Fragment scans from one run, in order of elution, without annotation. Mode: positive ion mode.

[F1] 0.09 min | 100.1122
55.0542 100
83.0824 80

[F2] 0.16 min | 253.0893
59.0627 46
116.9679 78
134.9780 6
195.0361 100
253.0878 10

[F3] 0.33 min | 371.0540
59.0621 28
73.0283 6
116.9595 37
118.9755 8
129.0462 13
134.9716 12
146.8668 9
159.0030 9
195.0266 100
232.9664 6
250.7849 9
268.2502 84
268.9395 9
292.9947 9
294.9886 9
310.9870 10
328.9847 13
328.9994 13
354.1942 14
354.3770 10

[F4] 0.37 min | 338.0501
71.0385 21
73.0369 5
88.0638 19
105.0894 6
141.0663 4
177.0436 88
179.0400 100
194.0762 4
232.0445 11
283.0516 4
285.0490 15

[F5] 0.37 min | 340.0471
71.0388 16
73.0348 9
88.0646 13
177.0441 33
179.0407 100
181.0377 36
232.0420 9
285.0465 4
287.0421 9

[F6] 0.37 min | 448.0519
96.9220 16
112.8958 11
116.0742 23
143.0600 19
177.0407 32
177.0510 28
179.0394 100
181.0415 65
185.9632 55
192.0994 44
232.0422 33
285.0391 41
285.0555 36
286.7733 27
287.0398 63
288.7700 27
289.0406 82
301.8686 9
333.1845 29
340.0473 72
342.0464 74
388.1886 11

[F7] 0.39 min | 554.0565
112.8967 100
114.8918 58
136.9371 29
165.9664 21
170.0337 29
192.0219 53
201.9260 16
201.9355 63
208.0150 60
209.9863 40
210.0159 24
212.9900 24
226.0235 37
248.7773 17
272.8374 36
291.9789 28
294.8829 76
308.8491 39
316.9188 29
397.9397 33
455.7768 47
455.9959 47

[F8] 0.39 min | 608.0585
112.8937 78
114.8917 31
136.9407 67
210.8730 20
212.8703 38
218.9471 30
234.9228 66
262.7647 33
268.8361 34
292.8766 100
294.8725 36
308.8488 55
310.8448 45
312.8475 37
316.9166 39
334.8953 22
409.7993 23
443.9217 22
448.8208 19
509.7711 45
509.8085 42
538.7214 28

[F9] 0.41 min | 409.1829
112.8955 28
114.8935 62
136.9400 20
138.9382 7
210.8732 11
212.8709 33
234.9171 10
236.9168 4
308.8496 13
310.8473 100
409.1832 81

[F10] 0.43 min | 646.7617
112.8972 16
114.8925 16
136.9406 34
234.9175 33
236.9185 13
270.8299 16
292.8748 51
294.8755 44
308.8496 19
310.8468 18
332.8905 21
334.8881 21
352.8852 13
368.8640 15
390.8408 14
392.9050 14
450.8040 41
466.7863 30
488.8227 17
548.7896 100
564.7368 15
646.7702 80

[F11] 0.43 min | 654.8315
112.8955 28
114.8931 32
136.9403 41
234.9147 32
286.8062 33
292.8758 36
294.8751 89
308.8511 29
310.8482 27
316.9133 22
332.8953 28
360.7343 34
376.9336 29
392.9038 60
458.7058 48
458.8772 33
474.8529 38
556.6867 100
556.8476 52
556.8735 48
556.9119 36
654.8314 66

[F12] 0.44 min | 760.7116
136.9399 19
234.9170 28
270.8304 17
286.8028 28
292.8753 38
294.8747 34
308.8468 55
310.8482 44
316.9218 29
368.8575 24
384.7761 19
392.9093 25
466.7881 95
482.7599 34
488.8260 20
564.7565 91
580.7301 40
580.9030 20
586.8005 18
588.8478 21
662.7325 68
760.7142 100

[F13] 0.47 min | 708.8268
136.9404 23
176.8727 4
218.9443 14
234.9180 55
316.9220 52
332.8951 64
414.8972 46
430.8635 8
512.8741 82
528.8532 15
610.8478 100
648.6893 4
708.8251 65

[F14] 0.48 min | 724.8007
136.9417 16
234.9175 60
332.8930 88
356.8528 4
370.8421 7
430.8727 31
438.9829 5
528.8446 85
528.8845 6
626.7378 9
626.8260 100
628.7473 7
664.7147 6
724.8032 29

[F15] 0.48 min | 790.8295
136.9389 20
218.9428 12
234.9171 39
300.9572 6
316.9211 55
317.0457 6
332.8942 37
398.9180 11
414.8962 39
450.8711 9
496.8933 48
512.7875 5
512.8741 61
594.8707 68
594.9750 5
605.5533 100
610.8514 46
692.8288 5
692.8582 11
790.8201 66

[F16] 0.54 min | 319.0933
94.9288 12
112.8988 8
136.9395 28
138.9387 53
160.9069 8
170.1205 5
176.8764 10
176.9313 10
196.9688 2
198.9498 6
218.9499 12
220.9403 24
234.9252 2
236.9010 4
236.9234 9
274.9089 17
319.0941 100

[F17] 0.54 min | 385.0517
59.0625 14
112.8926 9
114.8944 5
120.9670 6
136.9392 55
160.8924 4
160.9031 4
166.9490 7
204.8715 6
218.9396 4
264.8841 9
286.9699 11
287.1251 7
303.0501 30
324.9424 13
325.0172 5
325.0382 49
332.2837 8
368.2878 8
370.2487 3
385.0541 100

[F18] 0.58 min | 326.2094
59.0516 3
88.0815 2
151.0400 1
208.1784 4
209.1723 1
212.1158 1
291.2324 7
309.1681 4
309.2097 9
326.2063 100

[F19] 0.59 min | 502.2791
88.0772 30
119.0861 12
135.0805 3
281.1378 2
415.2109 25
502.2795 100

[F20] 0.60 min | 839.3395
425.1359 27
453.1666 100
839.3376 13

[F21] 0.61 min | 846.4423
119.0866 12
281.1399 7
415.2115 100
432.2378 45
846.4396 18

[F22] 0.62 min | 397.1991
119.0862 86
149.0265 14
150.0278 7
156.0896 3
176.8680 8
254.9721 6
256.9635 9
263.1364 8
277.0126 3
336.9830 10
337.1364 5
380.2132 4
397.2001 100

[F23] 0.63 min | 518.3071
104.1076 100
518.3054 25

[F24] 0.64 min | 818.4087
119.0862 10
281.1381 5
387.1812 24
404.2075 12
415.2105 100
432.2381 46
818.4147 18

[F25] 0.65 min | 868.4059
453.1659 100
454.1703 98

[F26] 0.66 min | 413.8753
85.0332 6
88.0747 10
100.1092 9
119.0891 7
149.0630 11
163.1117 13
219.1796 38
223.0546 15
232.9861 18
233.9846 18
233.9989 8
267.1215 100
285.1234 25
285.1347 43
293.0041 46
294.0061 16
323.1791 17
341.1929 52
353.9412 13
379.2571 27
397.0563 14
397.2636 14

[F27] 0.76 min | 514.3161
83.0874 5
100.1138 47
119.0865 22
135.0809 5
281.1391 4
415.2117 37
512.6738 2
514.3148 100

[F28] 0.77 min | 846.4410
119.0865 10
281.1387 6
415.2115 100
432.2383 35
846.4418 12

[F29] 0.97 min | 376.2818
83.0874 7
100.1130 100
135.1177 5
151.0934 6
256.9653 49
267.2716 9
274.9764 5
316.0023 12
341.1888 6
341.2692 36
341.3019 14
359.2793 8
359.3150 7
376.2865 60

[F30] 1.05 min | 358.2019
59.0630 4
149.0237 5
152.0613 4
256.9646 37
299.1649 7
313.1428 6
341.0938 100
358.2045 23

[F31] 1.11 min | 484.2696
88.0767 52
119.0838 18
133.0862 8
177.1176 9
263.1281 98
327.1988 18
397.1985 90
424.1335 4
467.3659 39
484.2684 100

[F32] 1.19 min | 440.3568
85.1034 6
89.0620 16
100.1122 9
133.0856 13
177.1105 10
195.1281 5
283.1740 31
423.3306 100

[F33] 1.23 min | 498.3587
100.1128 11
199.0712 13
299.1605 19
372.9716 8
399.2494 100
478.3213 11
481.3669 5
498.3545 31

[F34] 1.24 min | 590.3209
146.9816 5
313.2745 1
385.2742 3
396.2838 1
407.2566 8
531.2465 33
573.3930 2
590.3176 100

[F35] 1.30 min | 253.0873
59.0626 44
116.9682 69
134.9781 6
152.9902 4
195.0361 100
253.0890 12

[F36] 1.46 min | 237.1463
88.9373 7
98.9760 6
114.9530 4
116.9686 100
134.9784 13
195.0373 79

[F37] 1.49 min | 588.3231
59.0702 2
100.1131 8
105.0714 3
185.0917 11
195.0341 21
196.0320 1
227.1404 6
273.1862 2
282.1614 3
394.3302 25
442.1704 9
489.1839 2
528.2606 2
551.3569 7
553.3654 10
588.3284 100

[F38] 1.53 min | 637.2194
59.0622 14
134.0897 1
184.0739 1
195.0349 2
292.2365 1
349.1580 1
517.3505 2
531.1325 1
574.2394 2
619.4300 1
620.4330 4
634.4449 1
635.1649 1
637.2189 100

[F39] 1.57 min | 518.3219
146.9817 9
313.2728 12
434.2607 2
459.2460 35
478.3230 2
518.3181 100

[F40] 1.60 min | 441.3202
59.0622 31
71.0873 6
89.0624 6
116.9645 5
121.0626 3
133.0909 5
165.0959 9
172.9462 4
177.1206 4
195.0412 8
209.1169 5
214.9949 4
247.2037 7
260.9586 7
315.1796 32
315.1977 9
364.2123 5
379.7598 5
381.0209 8
382.1715 5
424.3273 6
441.3163 100

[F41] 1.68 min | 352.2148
100.1154 4
135.1146 4
146.8725 6
148.8885 5
148.8948 5
165.1104 8
185.0077 7
232.9821 23
233.0096 12
292.9997 9
293.0105 4
293.1801 100
311.2000 8
352.2140 10

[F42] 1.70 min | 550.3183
119.0850 60
133.0662 13
135.0831 12
175.0604 6
237.1648 23
279.1198 7
309.1358 18
339.3089 7
413.1920 13
490.0159 5
507.2414 6
520.3317 5
533.2849 100

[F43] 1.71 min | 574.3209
119.0860 44
195.0386 5
271.1366 13
289.1456 11
403.1941 6
421.2036 17
423.2171 31
539.2796 13
557.2917 100
574.3171 47

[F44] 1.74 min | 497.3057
86.0973 5
104.1079 23
105.1109 7
125.0001 7
184.0737 100
185.0766 30
314.2774 6
479.3329 46
495.7541 4

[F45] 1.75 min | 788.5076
104.1083 2
184.0733 5
400.3441 3
431.1857 1
476.2831 1
478.2598 2
518.3232 3
534.2927 6
535.2766 1
544.3255 2
594.3606 2
603.5342 23
691.4840 2
691.5139 2
728.2665 1
728.3190 9
788.5133 100

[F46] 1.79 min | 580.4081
184.0740 23
504.3452 4
522.3555 100
580.4077 10

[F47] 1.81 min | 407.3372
59.0631 5
89.0575 11
91.0554 5
133.0914 14
149.0224 26
167.0537 8
177.1093 16
195.0372 6
207.0303 9
208.0357 6
208.1253 6
223.0594 4
224.0619 9
226.0356 6
239.1455 61
281.0523 5
282.0488 10
325.1692 32
345.1993 27
347.1766 36
347.1899 100
372.3235 11

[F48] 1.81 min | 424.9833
89.0605 18
133.0855 27
151.0940 5
177.1130 4
239.1493 100
240.1536 19
407.3362 30
408.3396 20

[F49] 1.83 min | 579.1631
117.0104 17
119.0927 2
192.9545 3
279.1068 4
279.1218 3
322.2196 3
339.2934 43
343.2028 3
385.2899 47
433.1551 3
457.1884 8
458.2031 49
460.2674 7
476.2001 2
476.2186 8
480.3119 24
519.2629 43
521.2474 5
523.1143 5
549.1570 50
561.2454 2
579.1678 100

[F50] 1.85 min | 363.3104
59.0606 19
59.0712 5
83.0485 4
89.0613 32
133.0899 28
151.0964 11
169.1298 6
195.1209 90
203.0987 13
242.9917 11
251.0445 27
303.2114 34
304.2300 12
321.2313 8
346.2769 4
363.3080 100

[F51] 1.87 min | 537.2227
148.8888 3
232.9854 14
250.9934 3
343.1940 45
477.1418 4
477.1830 18
477.2137 2
537.2239 100

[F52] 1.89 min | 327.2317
103.0404 7
119.0858 100
152.0615 5
153.0697 4
207.1031 6
215.0253 5
235.1466 7
327.2299 73

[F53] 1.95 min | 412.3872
59.0631 65
59.0857 3
69.0750 3
83.0847 3
85.0280 4
100.1135 22
111.1225 3
129.1299 4
149.0223 7
217.0194 22
218.0219 24
232.9856 11
242.2087 4
270.2374 3
293.0065 17
324.3270 10
336.3223 4
352.0485 3
352.3251 12
395.2416 3
395.3946 5
412.3898 100

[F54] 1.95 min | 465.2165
59.0680 4
119.0876 19
129.0715 4
167.0624 10
195.0370 25
197.0711 22
220.1277 50
221.1345 4
222.1357 6
223.1469 11
225.0665 13
235.1482 100
237.1659 43
281.1083 23
313.1363 5
331.1456 64
465.2213 35

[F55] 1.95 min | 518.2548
104.1067 14
146.9839 7
147.0470 7
189.0915 7
192.9574 8
195.0368 6
233.1196 6
313.2744 11
321.1723 24
321.2092 7
411.2184 6
457.2029 60
459.2466 100
475.2226 12

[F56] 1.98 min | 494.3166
116.9678 13
195.0358 100
282.2800 7
494.3233 18

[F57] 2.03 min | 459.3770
59.0626 53
399.2550 6
459.3795 100

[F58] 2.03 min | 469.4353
83.0872 4
100.1127 73
116.9672 4
133.0878 5
195.0368 28
210.1848 4
283.1775 4
328.2953 16
336.3253 8
352.3183 4
411.3060 5
451.3091 10
452.3677 7
469.4337 100

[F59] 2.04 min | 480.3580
308.2946 8
339.2897 100
419.2545 5
462.2976 30

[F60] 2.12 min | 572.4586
89.0587 2
89.0651 3
104.1085 3
133.0950 3
179.1098 3
184.0736 4
195.0404 3
273.0106 7
371.2247 5
371.2343 4
372.2351 8
372.2477 3
373.2307 16
415.1908 14
476.2381 14
476.2538 9
512.2209 4
514.3807 3
531.1719 43
541.3193 5
555.4493 9
572.4611 100

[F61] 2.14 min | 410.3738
59.0633 52
149.0243 17
167.0322 3
279.1597 2
352.3241 3
375.2576 2
393.2254 4
393.3207 3
410.3717 100

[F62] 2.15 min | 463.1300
149.0484 12
195.0339 14
207.0331 43
223.0634 100
281.0477 50
281.0664 17
402.2593 60
420.2357 51
446.3228 28

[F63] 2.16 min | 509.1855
104.1074 7
105.1097 4
121.0997 3
159.0837 3
167.9799 2
184.0729 9
205.0370 4
223.0513 15
271.2045 2
279.1090 5
321.0338 4
335.1852 3
367.2828 6
368.2873 43
397.0573 2
397.0701 6
448.2219 5
448.2585 2
453.1205 23
464.3036 3
506.3567 5
509.1855 100

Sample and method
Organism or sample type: Mus musculus
Genotype: wild type
Treatment: control diet
Material: sciatic nerve
Time: 36 weeks of age
Strain: BTBR
Method: QTOF positive mode
Study: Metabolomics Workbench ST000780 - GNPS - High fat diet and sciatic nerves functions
